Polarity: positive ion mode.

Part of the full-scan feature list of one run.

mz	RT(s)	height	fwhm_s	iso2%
258.885	1107	2.3e1	6	-
128.960	1109	3.7e1	28	-
302.873	1115	2.4e1	7	-
143.000	1120	2.6e1	16	-
186.974	1121	9.9e1	9	-
114.970	1126	4.2e1	5	-
145.962	1131	1.2e2	28	-
297.098	1134	2.4e1	14	-
139.997	1135	4.2e1	29	-
128.960	1137	2.6e1	19	-
147.962	1137	2.1e1	18	-
281.076	1138	2.3e1	7	-
114.964	1140	2.7e1	5	-
186.978	1144	8.1e1	14	-
117.941	1148	2.8e1	18	-
145.938	1149	4.8e1	6	-
281.068	1149	2.2e1	11	-
182.971	1149	2.2e1	14	-
145.939	1160	4.1e1	8	-
115.969	1164	2.1e1	11	-
